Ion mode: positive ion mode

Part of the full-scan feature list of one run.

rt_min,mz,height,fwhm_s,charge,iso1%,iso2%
0.63,158.961,6.5e1,8,-,-,-
0.70,110.001,7.1e2,4,-,-,-
0.70,223.989,2.4e2,3,-,-,-
0.70,182.962,2.2e2,3,-,-,-
0.70,254.942,1.8e2,4,-,-,-
0.70,112.968,1.2e2,4,-,-,-
0.70,114.987,1.2e2,4,-,-,-
0.70,128.020,1.1e2,4,-,-,-
0.70,231.922,9.0e1,3,-,-,-
0.70,669.831,7.3e1,3,-,-,-
0.70,268.951,6.7e1,2,-,-,-
0.70,415.876,5.2e1,3,-,-,-
0.71,112.007,2.3e2,4,-,-,-
0.71,111.010,2.1e2,4,-,-,-
0.71,213.915,1.9e2,4,-,-,-
0.71,225.989,9.1e1,3,-,-,-
0.71,151.036,8.7e1,4,-,-,-
0.71,224.989,7.8e1,3,-,-,-
0.71,444.833,5.4e1,4,-,-,-
0.72,140.961,2.8e2,4,-,-,-
0.72,299.902,5.4e1,4,-,-,-
0.76,778.640,1.1e2,4,-,-,-
0.77,526.753,3.6e2,3,-,-,-
0.77,946.555,1.3e2,2,-,-,-
0.77,862.591,1.3e2,2,-,-,-
0.77,1116.467,1.2e2,3,1,37,-
0.77,1032.518,1.1e2,3,-,-,-
0.77,1030.515,9.9e1,3,1,56,-
0.77,1166.440,7.2e1,2,1,84,-
0.77,1082.499,6.2e1,4,-,-,-
0.77,1282.390,5.8e1,4,-,-,-
0.78,442.792,2.6e2,3,-,-,-
0.78,528.752,1.8e2,3,-,-,-
0.78,712.645,1.6e2,3,-,-,-
0.78,962.526,1.6e2,2,1,49,-
0.78,1132.450,1.4e2,3,-,-,-
0.78,294.848,1.4e2,4,-,-,-
0.78,610.717,1.2e2,3,-,-,-
0.78,1216.411,1.1e2,3,-,-,-
0.78,444.794,1.1e2,3,-,-,-
0.78,1130.453,1.1e2,3,-,-,-
0.78,462.764,9.8e1,2,-,-,-
0.78,1050.492,9.5e1,3,-,-,-
0.78,864.587,9.4e1,3,-,-,-
0.78,780.631,8.8e1,4,-,-,-
0.78,997.505,7.0e1,4,-,-,-
0.78,1125.463,6.7e1,3,-,-,-
0.78,955.533,6.5e1,3,-,-,-
0.78,998.525,6.4e1,2,-,-,-
0.78,1123.460,6.4e1,3,-,-,-
0.78,1041.501,5.3e1,3,-,-,-
0.78,1165.455,5.2e1,3,-,-,-
0.79,290.842,3.0e3,4,-,-,-
0.79,206.878,1.8e3,3,-,-,-
0.79,542.723,1.4e3,3,-,-,-
0.79,458.764,1.1e3,3,-,-,-
0.79,122.922,1.0e3,3,-,-,-
0.79,292.845,9.7e2,4,-,-,-
0.79,544.724,8.0e2,4,-,-,-
0.79,208.884,5.7e2,3,-,-,-
0.79,460.765,5.4e2,3,-,-,-
0.79,626.684,2.3e2,3,-,-,-
0.79,710.646,2.3e2,3,-,-,-
0.79,124.924,2.2e2,3,-,-,-
0.79,374.808,2.2e2,3,-,-,-
0.79,794.607,2.1e2,3,-,-,-
0.79,964.525,1.8e2,2,-,-,-
0.79,546.724,1.8e2,4,-,-,-
0.79,880.565,1.8e2,3,-,-,-
0.79,878.570,1.8e2,4,-,-,-
0.79,1048.488,1.5e2,3,-,-,-
0.79,968.501,1.2e2,2,-,-,-
0.79,1200.443,8.3e1,3,-,-,-
0.79,376.806,8.2e1,3,-,-,-
0.79,1126.433,7.5e1,3,-,-,-
0.79,1039.511,7.2e1,4,-,-,-
0.79,956.534,6.6e1,4,-,-,-
0.79,1212.392,5.8e1,3,-,-,-
0.79,1286.387,5.7e1,4,-,-,-
0.79,1209.419,5.3e1,3,-,-,-
0.79,548.688,1.6e2,2,-,-,-
0.79,1174.431,5.6e1,3,-,-,-
0.81,175.118,1.7e2,2,-,-,-
0.81,214.846,1.2e2,3,-,-,-
0.82,185.031,5.1e2,2,-,-,-
0.82,212.845,2.6e2,4,-,-,-
0.82,105.111,1.1e2,2,-,-,-
0.82,680.662,1.0e2,2,-,-,-
0.83,147.075,4.7e2,2,-,-,-
0.83,310.823,1.9e2,3,-,-,-
0.83,134.046,7.8e1,4,-,-,-
0.83,298.995,6.8e1,4,-,-,-
0.85,130.047,4.0e2,4,1,12,-
0.85,148.058,5.4e2,3,-,-,-
0.85,104.070,1.6e2,3,-,-,-
0.85,102.054,9.9e1,3,-,-,-
0.85,149.066,6.2e1,3,-,-,-
0.86,215.018,5.5e1,3,-,-,-
0.87,219.026,2.0e2,4,-,-,-
0.87,127.040,7.1e1,4,-,-,-
0.87,118.085,6.4e1,3,-,-,-
0.90,455.110,9.6e2,3,1,20,-
0.90,381.076,2.1e2,3,-,-,-
0.90,591.037,7.4e1,2,-,-,-
0.91,293.060,7.2e2,2,-,-,-
0.92,116.069,2.6e2,3,-,-,-
0.93,263.017,2.4e2,4,1,18,-
0.94,383.078,4.8e2,6,1,15,-
0.94,343.122,3.6e2,2,-,-,-
0.94,523.187,1.5e2,3,-,-,-
0.94,261.035,1.0e2,4,-,-,-
0.94,441.093,7.4e1,4,-,-,-
0.94,109.029,6.8e1,3,-,-,-
0.94,707.194,6.5e1,5,-,-,-
0.95,335.061,3.9e2,2,-,-,-
0.95,127.038,3.1e2,3,-,-,-
0.95,145.049,2.3e2,3,-,-,-
0.95,276.120,1.6e2,5,-,-,-
0.95,685.233,1.5e2,2,-,-,-
0.95,783.208,1.3e2,3,-,-,-
0.95,123.055,1.1e2,2,-,-,-
0.95,712.194,1.1e2,3,-,-,-
0.95,326.120,1.1e2,4,-,-,-
0.95,279.049,8.4e1,3,-,-,-
0.95,476.162,6.7e1,4,-,-,-
0.95,271.082,6.1e1,3,-,-,-
0.96,348.067,6.9e2,3,-,-,-
0.96,543.126,6.9e2,4,1,31,20
0.96,365.105,2.6e2,5,-,-,-
0.96,738.142,1.7e2,4,1,56,21
0.96,484.113,1.1e2,3,-,-,-
0.96,558.079,9.1e1,4,-,-,-
0.96,163.057,8.3e1,3,-,-,-
0.96,514.123,5.4e1,3,-,-,-
0.96,382.079,6.2e2,6,-,-,-
0.96,723.187,2.5e2,4,-,-,-
0.96,738.150,1.7e2,6,1,58,21
0.96,541.133,1.1e2,3,2,36,-
0.97,396.032,1.0e2,9,1,34,-
0.97,275.996,7.8e1,3,-,-,-
0.99,517.000,6.6e1,6,-,-,-
1.00,837.117,5.4e1,7,-,-,-
1.03,118.086,5.4e1,10,-,-,-
1.29,118.086,1.1e2,3,-,-,-
1.30,484.111,1.2e2,2,-,-,-
1.31,348.065,7.4e2,3,1,16,-
1.31,217.130,5.4e1,2,-,-,-
1.42,150.057,1.4e2,5,-,-,-
1.43,133.033,9.0e1,5,-,-,-
1.48,169.011,1.7e2,3,1,12,-
1.48,242.989,9.7e1,4,-,-,-
1.49,337.086,1.4e2,5,-,-,-
1.49,113.023,5.7e1,4,-,-,-
1.49,449.963,5.3e1,2,-,-,-
1.50,438.980,9.2e1,4,-,-,-
1.50,322.081,6.0e1,4,-,-,-
1.51,139.003,1.2e2,4,-,-,-
1.51,437.973,1.0e2,3,-,-,-
1.51,393.985,1.3e2,3,-,-,-
1.51,129.018,1.3e2,5,-,-,-
1.70,165.054,1.9e2,9,1,11,-
1.71,123.044,2.0e2,8,-,-,-
1.82,141.959,7.2e1,20,1,8,-
1.83,322.083,1.7e2,4,2,28,-
1.84,332.133,1.2e2,2,-,-,-
1.85,113.035,1.1e2,3,-,-,-
1.87,141.962,5.9e1,2,-,-,-
1.89,182.077,4.9e2,4,-,-,-
1.89,165.052,3.3e2,3,-,-,-
1.89,613.157,2.8e2,4,-,-,-
1.89,355.074,8.3e1,3,-,-,-
1.89,147.043,6.9e1,3,-,-,-
1.89,307.076,3.8e2,4,-,-,-
1.89,136.074,1.8e2,3,-,-,-
1.89,101.023,1.4e2,3,-,-,-
1.89,484.114,1.2e2,3,-,-,-
1.89,307.582,1.1e2,4,-,-,-
1.89,123.044,7.2e1,4,-,-,-
1.90,289.972,8.9e1,2,-,-,-
1.90,130.051,5.1e1,5,-,-,-
1.97,132.101,2.6e2,3,1,12,-
1.97,348.068,2.1e2,3,-,-,-
1.99,269.108,2.8e2,3,-,-,-
2.00,136.061,2.7e2,3,-,-,-
2.05,132.099,3.7e2,3,-,-,-
2.06,152.056,7.6e1,3,-,-,-
2.11,141.959,5.8e1,23,-,-,-
2.13,334.161,8.7e1,3,-,-,-
2.18,229.156,6.7e1,3,-,-,-
2.39,158.962,8.9e1,42,-,-,-
2.39,141.960,5.5e1,24,-,-,-
2.47,113.965,6.1e1,43,-,-,-
2.55,120.079,3.4e2,4,-,-,-
2.56,167.088,9.3e1,3,-,-,-
2.56,121.084,6.8e1,2,-,-,-
2.66,384.118,5.7e1,2,-,-,-
2.74,219.134,1.2e2,3,-,-,-
2.80,219.054,6.5e1,4,-,-,-
2.87,219.050,7.3e1,4,-,-,-
2.87,203.140,6.6e1,3,-,-,-
2.94,474.168,2.7e2,3,-,-,-
2.94,475.180,6.0e1,4,-,-,-
3.01,158.960,9.5e1,5,-,-,-
3.04,298.097,5.2e1,3,-,-,-
3.07,501.121,6.1e1,3,-,-,-
3.15,448.192,3.3e2,3,-,-,-
3.20,188.070,2.6e2,4,-,-,-
3.37,231.171,1.1e2,3,-,-,-
3.42,130.967,5.9e1,47,-,-,-
3.62,581.140,2.3e3,3,1,30,8
3.65,130.967,6.3e1,37,-,-,-
3.67,113.967,5.8e1,5,-,-,-
3.70,158.962,1.2e2,70,-,-,-
3.80,595.163,1.4e2,3,-,-,-
3.80,113.962,5.7e1,4,-,-,-
3.86,408.181,8.7e1,3,1,24,9
3.86,613.140,5.5e1,6,-,-,-
3.87,581.140,2.6e3,3,1,30,8
3.87,245.186,8.6e1,3,-,-,-
3.87,580.138,6.2e1,3,-,-,-
3.87,563.131,6.0e1,4,-,-,-
3.90,565.145,2.5e3,3,1,30,8
3.93,664.072,1.8e2,3,-,-,-
3.93,449.103,1.7e2,4,-,-,-
3.94,612.158,2.1e3,3,1,24,6
3.94,664.065,1.7e2,5,-,-,-
3.94,610.145,1.7e2,4,-,-,-
3.94,643.142,1.4e2,3,1,29,-
3.94,665.075,1.3e2,2,-,-,-
3.94,1274.212,7.6e1,3,1,105,-
4.01,595.160,1.7e2,2,1,27,-
4.02,581.147,5.7e1,4,1,32,-
4.08,565.147,1.9e3,3,1,28,8
4.09,727.204,6.2e1,4,-,-,-
4.11,340.071,4.7e2,5,-,-,-
4.11,341.078,1.2e2,3,-,-,-
4.11,437.990,1.2e2,3,-,-,-
4.13,450.108,4.1e2,3,-,-,-
4.14,449.099,1.7e3,3,-,-,-
4.14,448.103,8.5e1,3,-,-,-
4.18,565.144,3.4e3,3,1,31,8
4.18,547.136,1.1e2,3,-,-,-
4.28,236.183,2.4e2,5,-,-,-
4.30,433.111,3.2e2,3,1,20,-
4.30,649.075,1.7e2,3,-,-,-
4.30,1242.224,1.4e2,3,1,75,-
4.30,617.146,7.1e1,4,-,-,-
4.30,596.163,2.7e3,3,1,24,6
4.30,648.070,2.2e2,3,-,-,-
4.30,1244.244,5.3e1,3,-,-,-
4.35,480.220,3.2e2,3,1,26,-
4.36,158.962,1.1e2,39,-,-,-
4.40,811.110,6.6e1,4,-,-,-
4.41,757.189,2.7e3,3,1,38,12
4.43,626.173,2.8e3,3,1,23,5
4.43,787.199,1.9e3,3,1,39,13
4.43,463.123,1.8e2,3,1,25,-
4.43,679.092,1.6e2,4,1,31,-
4.43,482.238,1.6e2,4,-,-,-
4.43,1302.246,9.8e1,3,-,-,-
4.44,678.086,1.8e2,4,-,-,-
4.45,647.157,6.1e1,4,-,-,-
4.47,480.218,2.8e2,3,1,20,-
4.52,128.949,5.3e1,5,-,-,-
4.54,683.135,4.8e2,3,1,33,-
4.55,653.138,5.4e1,3,-,-,-
4.57,433.111,3.9e2,3,-,-,-
4.58,158.962,1.1e2,27,-,-,-
4.62,130.967,6.0e1,34,-,-,-
4.66,520.190,1.1e2,2,1,25,-
4.66,311.127,9.1e1,3,-,-,-
4.67,503.188,3.0e2,3,1,35,-
4.67,339.070,1.8e2,3,-,-,-
4.67,341.138,8.6e1,3,-,-,-
4.67,323.127,8.3e1,3,-,-,-
4.67,358.142,7.2e1,3,-,-,-
4.68,757.187,1.9e2,3,-,-,-
4.71,147.044,1.8e2,3,-,-,-
4.73,463.118,4.0e2,4,1,23,-
4.74,449.104,1.8e2,3,-,-,-
4.78,339.076,7.7e1,3,-,-,-
4.79,321.062,8.9e1,3,-,-,-
4.81,130.969,5.9e1,3,-,-,-
4.85,801.216,4.6e3,3,1,36,10
4.86,147.045,6.1e1,5,-,-,-
4.87,741.196,3.2e3,3,1,35,10
4.88,331.079,4.6e2,3,1,16,-
4.88,493.129,4.5e2,3,1,27,-
4.88,774.224,1.7e2,3,-,-,-
4.88,825.135,8.5e1,5,1,42,-
4.88,177.054,5.8e1,5,-,-,-
4.89,771.202,7.4e3,4,1,32,9
4.89,824.123,9.2e1,3,-,-,-
4.92,655.181,2.3e2,4,1,35,-
5.01,347.076,6.7e1,3,-,-,-
5.04,639.184,4.3e2,3,1,34,9
5.06,158.962,1.1e2,13,-,-,-
5.10,347.079,1.0e2,3,-,-,-
5.11,509.126,6.9e1,3,-,-,-
5.12,577.149,1.3e2,3,-,-,-
5.13,625.175,1.7e2,4,-,-,-
5.14,741.200,3.4e2,5,1,41,13
5.15,741.194,3.2e2,4,1,43,14
5.15,317.031,8.1e1,4,-,-,-
5.16,801.211,8.1e1,4,-,-,-
5.18,771.202,2.9e2,5,1,42,15
5.19,771.209,2.3e2,4,1,53,19
5.26,353.087,2.0e2,6,-,-,-
5.27,859.184,2.7e2,3,-,-,-
5.30,1038.158,8.5e1,4,-,-,-
5.31,494.129,9.7e2,3,-,-,-
5.31,985.252,4.6e2,3,1,49,19
5.31,495.142,2.6e2,2,-,-,-
5.31,492.123,9.5e1,3,-,-,-
5.31,588.082,5.6e1,4,-,-,-
5.32,331.081,8.0e1,4,-,-,-
5.34,463.122,2.0e2,3,-,-,-
5.34,214.181,7.7e1,3,-,-,-
5.41,130.967,6.7e1,54,-,-,-
5.42,128.954,5.6e1,11,-,-,-
5.51,831.227,1.5e2,3,1,44,-
5.53,493.132,2.7e2,4,1,22,-
5.55,689.200,2.8e2,3,1,33,-
5.65,659.190,9.2e1,4,-,-,-
5.67,801.218,1.5e2,4,1,41,-
5.73,689.202,3.3e2,4,1,47,-
5.80,411.039,1.1e2,4,-,-,-
6.00,130.968,7.9e1,34,-,-,-
6.49,130.968,7.3e1,119,-,-,-
6.62,186.957,5.4e1,33,-,-,-
6.70,158.964,1.4e2,7,-,-,-
6.87,113.965,7.2e1,171,-,-,-
6.98,158.962,1.7e2,142,-,-,-
7.06,128.953,6.3e1,31,-,-,-
7.06,186.958,5.3e1,23,-,-,-
7.10,331.079,5.3e2,5,1,21,-
7.14,527.152,2.1e2,3,1,31,-
7.16,712.381,1.2e2,4,-,-,-
7.16,385.152,7.7e1,4,1,24,-
7.16,360.275,5.4e1,4,-,-,-
7.17,307.090,5.3e1,3,-,-,-
7.18,275.197,7.0e2,4,-,-,-
7.18,710.364,5.2e2,4,1,68,-
7.18,293.210,4.6e2,5,1,24,-
7.18,351.214,3.4e2,4,-,-,-
7.18,195.138,2.0e2,5,-,-,-
7.18,713.373,1.6e2,4,1,44,53
7.18,149.134,7.7e1,5,1,16,-
7.19,364.132,2.0e2,6,-,-,-
7.19,276.207,1.5e2,6,-,-,-
7.19,383.151,1.2e2,6,-,-,-
7.19,307.085,5.2e1,5,-,-,-
7.32,527.153,1.4e2,5,1,27,-
7.33,128.955,5.6e1,13,-,-,-
7.33,528.147,5.2e1,6,-,-,-
7.34,113.965,7.1e1,31,-,-,-
7.43,128.952,6.0e1,25,-,-,-
7.50,186.957,5.7e1,23,-,-,-
7.59,307.087,1.0e2,6,-,-,-
7.61,714.394,4.8e2,5,1,69,22
7.61,385.169,1.1e2,4,1,20,71
7.61,266.063,1.0e2,4,-,-,-
7.61,507.371,5.9e1,4,-,-,-
7.61,159.115,5.4e1,4,-,-,-
7.62,295.225,4.2e2,5,1,20,-
7.62,277.217,2.9e2,5,1,18,-
7.62,353.229,2.7e2,5,-,-,-
7.62,195.138,2.4e2,5,-,-,-
7.62,717.404,1.7e2,4,1,43,-
7.62,149.133,1.1e2,5,1,13,-
7.62,685.445,7.3e1,3,-,-,-
7.63,366.152,9.9e1,3,1,33,-
7.71,482.234,1.6e2,4,1,43,-
7.71,279.091,1.0e2,4,1,25,-
7.71,269.082,8.9e1,5,-,-,-
7.71,271.085,6.0e1,5,-,-,-
7.72,179.142,2.8e2,5,1,16,-
7.72,482.229,1.5e2,3,1,46,-
7.72,238.066,1.2e2,5,-,-,-
7.72,279.094,9.1e1,4,-,-,-
7.73,161.132,2.2e2,5,1,16,-
7.86,186.957,5.2e1,17,-,-,-
7.91,128.952,6.1e1,31,-,-,-
7.97,567.314,8.6e1,5,-,-,-
7.98,549.303,1.7e2,6,1,33,-
7.98,638.232,6.5e1,5,1,64,-
8.00,113.966,6.2e1,4,-,-,-
8.03,186.958,5.2e1,10,-,-,-
8.30,130.967,6.4e1,5,-,-,-
8.30,186.958,5.2e1,6,-,-,-
8.31,141.963,5.5e1,7,-,-,-
8.37,128.953,6.2e1,31,-,-,-
8.42,186.960,5.2e1,6,-,-,-
8.55,130.968,6.8e1,104,-,-,-
8.71,158.962,1.4e2,29,-,-,-
8.74,186.957,5.3e1,15,-,-,-
8.79,128.953,5.8e1,68,-,-,-
9.00,113.965,7.1e1,48,-,-,-
9.03,186.957,5.3e1,21,-,-,-
9.12,433.246,7.2e1,5,-,-,-
